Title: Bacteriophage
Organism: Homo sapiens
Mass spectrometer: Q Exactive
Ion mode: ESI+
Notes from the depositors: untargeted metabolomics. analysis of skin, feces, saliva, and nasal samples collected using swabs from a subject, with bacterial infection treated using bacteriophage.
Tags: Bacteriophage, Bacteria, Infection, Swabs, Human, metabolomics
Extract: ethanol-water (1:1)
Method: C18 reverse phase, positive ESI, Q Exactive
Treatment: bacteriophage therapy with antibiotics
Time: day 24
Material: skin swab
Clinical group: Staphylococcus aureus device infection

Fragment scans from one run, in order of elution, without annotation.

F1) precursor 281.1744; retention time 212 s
mz,intensity
281.1727,100
127.1117,62
155.1069,32
245.1542,30
177.0909,28
71.0495,18
159.0811,15
263.1639,14
81.0700,13
195.1018,13
137.0962,10
133.1011,10
95.0856,9
151.1121,8
97.0649,8
109.1011,7
107.0859,7
109.0649,7
69.0339,7
173.0963,7
85.0652,7
99.0805,6
145.1010,6
211.0750,6
135.0801,6
119.0855,6
175.1120,6
125.0598,6

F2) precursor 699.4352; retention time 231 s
mz,intensity
369.1949,100
387.2054,30
229.0748,13
269.1061,11
351.1848,9
247.0851,6
333.1740,6
287.1161,5

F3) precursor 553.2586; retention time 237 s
mz,intensity
343.1688,100
297.1632,17
211.0899,11
325.1588,8
184.0732,5
104.1071,5
149.0599,4
390.0603,4
245.1167,4
279.1526,4
105.0335,3
131.0708,3
125.0964,3
59.0497,3
96.9249,3
430.4574,3
109.0644,3
347.3600,3

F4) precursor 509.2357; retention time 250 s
mz,intensity
509.2346,100
107.0854,12
125.0959,11
161.0953,9
395.9239,7
424.3727,6
231.9123,6
396.7131,6
105.0702,5
59.0496,5
61.0259,5

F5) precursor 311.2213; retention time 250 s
mz,intensity
293.2106,100
311.2195,77
111.0804,47
139.1116,46
109.1012,45
95.0855,43
275.2010,41
71.0858,39
99.0803,35
67.0546,31
83.0856,30
81.0701,30
93.0699,27
156.0768,27
125.0959,25
107.0855,25
121.1011,24
151.1117,23
133.1010,20
177.1274,19
55.0547,18
175.0964,17
69.0701,16
179.1060,16
173.1167,16
156.0112,16
159.1167,16
79.0543,15

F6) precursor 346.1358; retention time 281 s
mz,intensity
190.9532,100
172.9427,95
341.1304,74
154.9322,22
323.1201,17
56.9652,15
136.9216,8
208.9642,7
195.9585,5
213.9691,5

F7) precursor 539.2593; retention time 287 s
mz,intensity
187.0518,100
105.0699,80
243.1149,22
299.1773,19
125.0962,5
59.0495,4
95.0857,3
55.0547,3
105.0338,3
97.1010,3

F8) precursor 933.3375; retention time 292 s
mz,intensity
619.2239,100
149.0596,71
197.0119,69
451.0368,63
371.0805,59
267.0539,53
469.0483,46
327.0541,31
215.0227,28
285.0644,17
223.0275,15
345.0635,12
105.0334,11
389.0908,8
179.0016,8
309.0428,7
347.0104,7
241.0393,6
724.4701,5
880.9513,5
93.0696,5
235.1467,4
474.5341,4
304.2044,4
331.2624,4
277.1274,4

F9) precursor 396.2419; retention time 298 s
mz,intensity
373.2260,100
355.2150,36
149.0597,25
337.2053,17
391.2375,10
396.2399,9
85.0284,6
105.0334,5
298.2754,5
265.7342,4
57.0707,4
60.0450,3
57.0867,3
55.0546,3
66.9203,3

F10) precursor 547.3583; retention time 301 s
mz,intensity
547.3654,100
89.0597,15
91.9005,12
95.0855,10
431.2780,9
458.8426,7
126.8945,6
82.1138,6
119.0719,6
70.9511,5

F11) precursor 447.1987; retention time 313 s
mz,intensity
419.1776,100
401.1671,80
437.1885,16
365.1435,7
383.1568,6
442.1939,6

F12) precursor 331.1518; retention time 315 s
mz,intensity
331.1512,100
95.0854,9
71.0858,8
86.0601,8
74.0602,7
305.3593,5
107.0853,5
151.0748,5
153.9183,5

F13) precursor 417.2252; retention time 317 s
mz,intensity
417.2220,100
374.3278,13
86.0601,13
261.1097,10
57.0704,9
71.0857,7
69.0703,6
167.0700,6
89.0596,6
83.0857,5
81.0702,5
399.3312,5
293.3365,5
95.0853,5
203.0199,4
198.2444,4
123.0410,4

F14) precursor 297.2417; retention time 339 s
mz,intensity
169.1223,100
297.2400,68
183.1380,59
81.0700,57
95.0855,53
109.1012,44
57.0704,35
279.2320,33
67.0546,33
123.1168,26
127.1116,19
135.1167,14
251.2369,12
69.0702,12
169.1586,12
121.1012,11
83.0856,10
71.0859,10
93.0700,10
261.2213,8
107.0856,8
137.1325,8
155.1432,8
97.1012,7
153.1275,6
79.0542,6
55.0547,5
173.1319,5

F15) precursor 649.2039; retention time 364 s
mz,intensity
149.0598,100
105.0335,32
649.2061,19
361.1364,7
642.3740,6
407.0054,6
596.3419,6
273.1284,5

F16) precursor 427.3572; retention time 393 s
mz,intensity
427.3597,100
95.0856,55
69.0703,37
81.0701,35
107.0854,24
135.1168,24
409.3470,24
109.1010,23
121.1013,23
159.1172,22
133.1012,17
71.0858,17
97.1012,17
149.1323,17
57.0705,17
111.1169,15
110.0963,15
105.0702,15
215.1447,14
93.0696,14
191.1070,13
123.1169,13
145.1009,13
175.1479,12
85.1011,12
83.0855,12
324.3275,12
165.0910,12

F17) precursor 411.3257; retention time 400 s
mz,intensity
121.1011,100
95.0856,68
133.1010,54
107.0853,53
81.0700,51
201.1635,47
109.1012,44
393.3530,44
135.1167,41
159.1165,40
157.1017,40
324.2802,34
119.0854,34
147.1171,31
189.1642,31
123.1167,30
93.0699,28
203.1795,27
145.1011,25
229.1955,25
161.1321,25
149.1325,24
213.1635,24
105.0698,24
137.1323,23
83.0856,23
177.1644,23
187.1479,22

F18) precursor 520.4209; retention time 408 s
mz,intensity
309.2789,100
344.2210,9
413.7165,6

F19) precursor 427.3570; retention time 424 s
mz,intensity
427.3617,100
95.0855,72
109.1011,64
381.3513,64
81.0700,54
409.3447,49
145.1012,34
123.1168,34
107.0855,33
71.0858,31
121.1010,30
159.1171,30
69.0702,30
147.1166,29
161.1323,29
57.0704,28
135.1168,28
133.1008,27
83.0855,26
149.1329,24
111.1170,24
85.1011,21
119.0855,20
163.1484,18
97.1011,16
93.0699,15
241.1952,15
189.1635,14

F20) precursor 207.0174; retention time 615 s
mz,intensity
115.9640,100
133.9745,44
184.0015,16
165.9909,9
156.9907,7
116.9719,6
